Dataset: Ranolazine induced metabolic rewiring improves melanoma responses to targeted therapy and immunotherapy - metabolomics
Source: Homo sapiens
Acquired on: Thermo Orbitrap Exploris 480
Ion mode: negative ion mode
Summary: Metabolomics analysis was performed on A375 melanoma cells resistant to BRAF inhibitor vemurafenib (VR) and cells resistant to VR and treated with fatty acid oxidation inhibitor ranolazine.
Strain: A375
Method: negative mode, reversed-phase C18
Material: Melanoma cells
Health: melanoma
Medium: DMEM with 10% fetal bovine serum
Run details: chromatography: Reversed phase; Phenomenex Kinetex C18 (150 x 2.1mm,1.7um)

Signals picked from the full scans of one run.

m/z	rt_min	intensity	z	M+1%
382.550	0.67	3.5e5	-	-
336.930	0.67	2.6e5	-	-
500.936	0.67	1.6e5	-	-
582.957	0.67	1.5e5	-	-
380.953	0.67	1.3e5	-	-
664.960	0.67	1.2e5	-	-
448.940	0.67	1.2e5	-	-
580.960	0.68	5.2e5	-	-
346.056	0.68	3.3e5	-	-
758.898	0.68	1.5e5	-	-
236.065	0.68	1.1e5	-	-
610.950	0.68	2.8e5	-	-
540.054	0.68	1.5e5	-	-
582.939	0.68	1.3e5	-	-
230.047	0.69	7.2e5	-	-
382.110	0.69	6.9e5	-	-
129.056	0.69	6.6e5	-	-
608.090	0.69	6.2e5	-	-
622.106	0.69	5.8e5	-	-
148.044	0.69	5.5e5	-	-
248.054	0.69	5.4e5	-	-
690.094	0.69	5.4e5	-	-
257.103	0.69	4.7e5	-	-
542.962	0.69	4.0e5	-	-
273.134	0.69	3.8e5	-	-
704.109	0.69	3.5e5	-	-
706.968	0.69	2.5e5	-	-
298.932	0.69	1.9e5	-	-
143.071	0.69	1.8e5	-	-
73.030	0.69	1.7e5	-	-
432.948	0.70	5.8e5	-	-
758.981	0.70	4.6e5	-	-
74.025	0.70	4.2e5	-	-
101.024	0.70	3.7e5	-	-
513.976	0.70	2.1e5	-	-
708.967	0.70	1.8e5	-	-
171.139	0.70	1.8e5	-	-
718.000	0.70	1.6e5	-	-
113.981	0.70	1.6e5	-	-
612.946	0.70	1.6e5	-	-
626.945	0.70	1.5e5	-	-
72.009	0.70	1.4e5	-	-
528.967	0.70	6.2e5	-	-
426.982	0.70	5.8e5	-	-
590.989	0.70	4.7e5	-	-
854.999	0.70	3.7e5	-	-
121.030	0.70	3.3e5	-	-
606.008	0.70	3.2e5	-	-
596.954	0.70	3.1e5	-	-
486.007	0.70	2.9e5	-	-
544.959	0.70	1.9e5	-	-
788.970	0.70	1.8e5	-	-
760.979	0.70	1.6e5	-	-
299.099	0.70	1.5e5	-	-
708.948	0.70	1.2e5	-	-
402.037	0.70	1.1e5	-	-
772.997	0.70	5.0e5	-	-
769.010	0.70	4.6e5	-	-
796.958	0.70	4.5e5	-	-
130.944	0.70	4.5e5	-	-
782.942	0.70	4.2e5	-	-
672.992	0.70	4.0e5	-	-
624.965	0.70	3.5e5	-	-
813.015	0.70	3.4e5	-	-
702.981	0.70	3.3e5	-	-
157.087	0.70	3.2e5	-	-
840.984	0.70	3.1e5	-	-
799.000	0.70	2.6e5	-	-
68.780	0.70	2.6e5	-	-
692.953	0.70	2.5e5	-	-
864.945	0.70	2.5e5	-	-
878.961	0.70	2.3e5	-	-
404.003	0.70	2.1e5	-	-
937.002	0.70	2.0e5	-	-
171.048	0.70	1.9e5	-	-
774.955	0.70	1.7e5	-	-
746.986	0.70	1.7e5	-	-
626.962	0.70	1.6e5	-	-
932.934	0.70	1.5e5	-	-
404.998	0.70	1.3e5	-	-
768.927	0.70	9.3e4	-	-
344.979	0.71	6.4e5	-	-
508.985	0.71	5.8e5	-	-
456.972	0.71	5.2e5	-	-
947.032	0.71	3.1e5	-	-
851.014	0.71	2.8e5	-	-
830.994	0.71	2.4e5	-	-
692.973	0.71	2.3e5	-	-
895.018	0.71	1.8e5	-	-
946.949	0.71	1.8e5	-	-
240.081	0.71	1.8e5	-	-
707.989	0.71	1.8e5	-	-
877.010	0.71	1.7e5	-	-
77.892	0.71	1.6e5	-	-
831.035	0.71	1.6e5	-	-
481.983	0.71	1.4e5	-	-
716.997	0.71	7.2e5	-	-
156.991	0.71	6.9e5	-	-
879.045	0.71	5.9e5	-	-
610.970	0.71	4.4e5	-	-
127.997	0.71	4.1e5	-	-
374.969	0.71	3.4e5	-	-
210.008	0.71	3.0e5	-	-
161.046	0.71	2.7e5	-	-
143.108	0.71	2.7e5	-	-
874.974	0.71	2.6e5	-	-
124.002	0.71	2.3e5	-	-
732.971	0.71	2.0e5	-	-
789.993	0.71	1.9e5	-	-
374.006	0.71	1.5e5	-	-
731.033	0.71	1.5e5	-	-
801.973	0.71	1.4e5	-	-
99.020	0.71	1.3e5	-	-
100.934	0.72	5.9e5	-	-
865.029	0.72	5.7e5	-	-
164.072	0.72	5.3e5	-	-
620.979	0.72	5.3e5	-	-
70.338	0.72	3.4e5	-	-
145.963	0.72	3.1e5	-	-
961.047	0.72	2.7e5	-	-
246.075	0.72	2.5e5	-	-
732.016	0.72	2.3e5	-	-
884.017	0.72	2.3e5	-	-
79.449	0.72	2.1e5	-	-
87.045	0.72	2.0e5	-	-
960.964	0.72	2.0e5	-	-
168.067	0.72	1.9e5	-	-
679.010	0.72	1.7e5	-	-
719.970	0.72	1.7e5	-	-
320.971	0.72	1.5e5	-	-
217.108	0.72	8.9e4	-	-
306.981	0.72	5.5e5	-	-
538.975	0.72	5.0e5	-	-
970.993	0.72	3.0e5	-	-
740.003	0.72	2.7e5	-	-
904.964	0.72	2.1e5	-	-
754.005	0.72	2.1e5	-	-
843.015	0.72	1.8e5	-	-
913.039	0.72	1.6e5	-	-
842.978	0.72	1.6e5	-	-
836.008	0.72	1.6e5	-	-
238.994	0.72	1.6e5	-	-
809.023	0.72	1.5e5	-	-
635.013	0.72	1.4e5	-	-
925.019	0.72	1.4e5	-	-
691.492	0.72	1.3e5	-	-
569.005	0.72	1.1e5	-	-
456.008	0.72	9.5e4	-	-
888.990	0.73	5.4e5	1	22
903.006	0.73	5.3e5	1	28
375.015	0.73	3.8e5	-	-
568.010	0.73	3.2e5	-	-
171.103	0.73	2.6e5	-	-
129.006	0.73	2.1e5	-	-
956.976	0.73	1.9e5	-	-
761.013	0.73	1.9e5	-	-
748.991	0.73	1.6e5	-	-
860.016	0.73	1.4e5	-	-
194.989	0.73	6.8e5	-	-
710.969	0.73	3.3e5	-	-
802.014	0.73	2.8e5	-	-
822.961	0.73	2.1e5	-	-
713.003	0.73	1.8e5	-	-
576.973	0.73	1.3e5	-	-
232.059	0.73	1.3e5	-	-
808.945	0.73	1.3e5	-	-
626.945	0.73	1.0e5	-	-
806.987	0.74	7.0e5	1	34
262.976	0.74	4.0e5	-	-
792.972	0.74	3.4e5	-	-
683.982	0.74	2.5e5	-	-
740.958	0.74	2.3e5	-	-
650.968	0.74	2.1e5	-	-
876.968	0.74	1.5e5	-	-
691.970	0.74	1.4e5	-	-
635.974	0.74	1.3e5	-	-
165.028	0.74	9.9e4	-	-
628.966	0.74	4.6e5	-	-
725.987	0.74	1.7e5	-	-
657.976	0.74	1.6e5	-	-
859.970	0.74	1.5e5	-	-
637.967	0.74	1.4e5	-	-
847.989	0.74	1.4e5	-	-
346.019	0.75	3.9e5	-	-
567.986	0.75	2.7e5	-	-
764.977	0.75	2.4e5	-	-
765.985	0.75	2.4e5	-	-
550.948	0.75	2.3e5	-	-
822.006	0.75	1.6e5	-	-
813.995	0.75	1.5e5	-	-
143.021	0.75	6.4e5	-	-
577.010	0.75	4.8e5	-	-
601.979	0.75	3.7e5	-	-
480.991	0.75	3.6e5	-	-
662.948	0.75	2.2e5	-	-
698.977	0.75	1.8e5	-	-
101.061	0.75	1.7e5	-	-
587.982	0.75	1.7e5	-	-
773.495	0.75	1.6e5	-	-
471.991	0.75	1.4e5	-	-
698.947	0.75	1.3e5	-	-
398.987	0.75	4.0e5	-	-
695.963	0.75	2.8e5	-	-
647.954	0.75	1.8e5	-	-
740.979	0.75	1.7e5	-	-
113.989	0.75	1.1e5	-	-
99.009	0.75	1.1e5	-	-
729.976	0.75	9.2e4	-	-
649.989	0.76	4.4e5	2	46
754.973	0.76	2.9e5	-	-
609.489	0.76	2.2e5	-	-
712.963	0.76	2.1e5	-	-
142.975	0.76	1.8e5	-	-
898.935	0.76	1.8e5	-	-
765.944	0.76	1.7e5	-	-
918.979	0.76	1.5e5	-	-
606.999	0.76	1.3e5	-	-
866.979	0.76	1.3e5	-	-
715.959	0.76	1.2e5	-	-
780.981	0.76	1.2e5	-	-
846.922	0.76	1.1e5	-	-
902.922	0.76	1.1e5	-	-
701.934	0.76	7.9e4	-	-
442.993	0.76	4.6e5	-	-
926.967	0.76	4.2e5	-	-
615.994	0.76	3.2e5	-	-
579.966	0.76	3.0e5	1	41
668.978	0.76	2.8e5	-	-
884.956	0.76	2.6e5	-	-
777.966	0.76	2.4e5	-	-
818.969	0.76	2.4e5	-	-
784.977	0.76	2.1e5	-	-
779.999	0.76	2.0e5	-	-
562.994	0.76	1.8e5	-	-
567.028	0.76	1.6e5	-	-
816.932	0.76	1.6e5	-	-
385.008	0.76	1.5e5	-	-
658.976	0.76	1.5e5	-	-
673.028	0.76	1.3e5	-	-
615.953	0.76	1.1e5	-	-
750.960	0.76	9.9e4	-	-
688.973	0.76	9.6e4	-	-
591.025	0.77	6.9e5	1	16
696.989	0.77	5.4e5	1	60
661.970	0.77	4.9e5	2	41
844.964	0.77	4.8e5	-	-
672.971	0.77	4.4e5	-	-
912.952	0.77	3.8e5	1	22
731.992	0.77	3.3e5	-	-
743.973	0.77	3.1e5	-	-
702.970	0.77	3.0e5	2	62
664.983	0.77	2.6e5	-	-
599.962	0.77	2.5e5	-	-
836.976	0.77	2.2e5	-	-
837.956	0.77	2.0e5	-	-
639.956	0.77	2.0e5	-	-
538.964	0.77	2.0e5	-	-
582.980	0.77	1.9e5	-	-
966.959	0.77	1.9e5	-	-
860.995	0.77	1.8e5	-	-
811.960	0.77	1.7e5	-	-
553.012	0.77	1.6e5	-	-
825.976	0.77	1.6e5	-	-
616.974	0.77	1.5e5	-	-
594.990	0.77	1.5e5	-	-
803.961	0.77	1.5e5	-	-
635.995	0.77	1.5e5	-	-
942.940	0.77	1.4e5	-	-
907.980	0.77	1.3e5	-	-
749.948	0.77	1.2e5	-	-
960.961	0.77	1.2e5	-	-
744.474	0.77	1.1e5	-	-
654.962	0.77	3.9e5	1	28
658.955	0.77	3.1e5	-	-
736.965	0.77	2.7e5	-	-
709.979	0.77	2.3e5	-	-
628.983	0.77	1.9e5	-	-
703.950	0.77	1.6e5	-	-
750.981	0.77	1.6e5	-	-
952.943	0.77	1.6e5	1	63
846.978	0.77	1.5e5	-	-
674.957	0.77	1.3e5	-	-
845.945	0.77	1.2e5	-	-
613.960	0.78	3.9e5	-	-
669.957	0.78	2.0e5	-	-
734.930	0.78	2.0e5	-	-
633.956	0.78	1.9e5	-	-
755.953	0.78	1.8e5	-	-
928.926	0.78	1.6e5	-	-
722.967	0.78	1.6e5	-	-
780.951	0.78	1.4e5	-	-
532.947	0.78	1.4e5	-	-
950.928	0.78	1.3e5	-	-
595.968	0.78	1.2e5	-	-
763.966	0.78	1.1e5	-	-
682.974	0.78	4.1e5	-	-
640.964	0.78	2.5e5	-	-
592.955	0.78	1.9e5	-	-
621.947	0.78	1.9e5	-	-
510.980	0.78	1.8e5	-	-
693.947	0.78	1.7e5	-	-
115.076	0.78	1.7e5	-	-
580.468	0.78	1.3e5	2	92
814.975	0.78	8.8e4	-	-
894.902	0.78	7.5e4	-	-
748.945	0.79	4.4e5	-	-
586.974	0.79	3.8e5	-	-
778.992	0.79	3.8e5	-	-
524.996	0.79	2.8e5	-	-
510.025	0.79	2.7e5	-	-
561.982	0.79	2.6e5	-	-
647.972	0.79	1.9e5	-	-
789.946	0.79	1.6e5	-	-
808.937	0.79	1.5e5	-	-
868.925	0.79	1.5e5	-	-
524.968	0.79	1.2e5	-	-
818.927	0.79	1.2e5	-	-
900.931	0.79	1.2e5	-	-
871.948	0.79	1.1e5	-	-
700.954	0.79	8.9e4	-	-
680.958	0.79	6.5e5	1	38
590.968	0.79	5.0e5	1	18
830.948	0.79	4.5e5	-	-
627.976	0.79	3.3e5	-	-
802.954	0.79	3.0e5	-	-
630.959	0.79	2.8e5	-	-
344.958	0.79	2.3e5	-	-
545.973	0.79	2.1e5	-	-
534.941	0.79	2.1e5	-	-
278.987	0.79	2.1e5	-	-
635.962	0.79	1.5e5	-	-
890.943	0.79	1.4e5	-	-
641.943	0.79	1.2e5	-	-
820.917	0.79	1.2e5	-	-
655.463	0.79	1.1e5	-	-
618.951	0.79	8.6e4	-	-
762.961	0.79	5.1e5	-	-
546.962	0.79	4.6e5	-	-
360.990	0.79	4.1e5	-	-
620.967	0.79	3.6e5	2	44
572.959	0.79	2.8e5	-	-
673.950	0.79	2.7e5	-	-
494.949	0.79	2.5e5	-	-
606.970	0.79	2.3e5	-	-
707.944	0.79	2.3e5	-	-
565.969	0.79	1.9e5	-	-
854.910	0.79	1.9e5	-	-
786.922	0.79	1.8e5	-	-
496.010	0.79	1.5e5	-	-
686.939	0.79	1.5e5	-	-
329.988	0.79	1.3e5	-	-
450.944	0.79	1.2e5	-	-
736.924	0.79	1.1e5	-	-
756.932	0.79	1.1e5	-	-
870.884	0.79	8.4e4	-	-
600.971	0.80	6.5e5	-	-
598.955	0.80	5.2e5	-	-
584.939	0.80	5.0e5	1	24
316.984	0.80	4.7e5	-	-
508.965	0.80	4.5e5	-	-
576.952	0.80	3.6e5	-	-
426.961	0.80	3.0e5	-	-
428.977	0.80	2.6e5	-	-
638.947	0.80	2.6e5	-	-
113.993	0.80	2.3e5	-	-
720.950	0.80	2.3e5	-	-
558.961	0.80	2.2e5	-	-
586.955	0.80	2.2e5	-	-
127.038	0.80	2.1e5	-	-
870.941	0.80	2.0e5	-	-
142.996	0.80	1.9e5	-	-
760.926	0.80	1.8e5	-	-
591.947	0.80	1.8e5	-	-
685.931	0.80	1.7e5	-	-
625.941	0.80	1.7e5	-	-
607.950	0.80	1.7e5	-	-
696.932	0.80	1.6e5	-	-
648.951	0.80	1.6e5	-	-
652.945	0.80	1.4e5	-	-
587.954	0.80	1.4e5	-	-
640.936	0.80	1.4e5	-	-
719.925	0.80	1.3e5	-	-
633.928	0.80	1.3e5	-	-
566.948	0.80	1.2e5	-	-
653.925	0.80	1.2e5	-	-
570.942	0.80	1.2e5	-	-
557.953	0.80	1.1e5	-	-
826.915	0.80	1.0e5	-	-
562.936	0.80	1.0e5	-	-
504.971	0.80	9.5e4	-	-
696.956	0.80	9.0e4	-	-
520.926	0.80	8.6e4	-	-
302.969	0.80	8.2e4	-	-
454.930	0.80	7.7e4	-	-
666.942	0.80	5.0e5	-	-
772.907	0.80	2.3e5	-	-
346.974	0.80	2.0e5	-	-
616.945	0.80	1.7e5	-	-
668.958	0.80	1.5e5	-	-
674.929	0.80	1.4e5	-	-
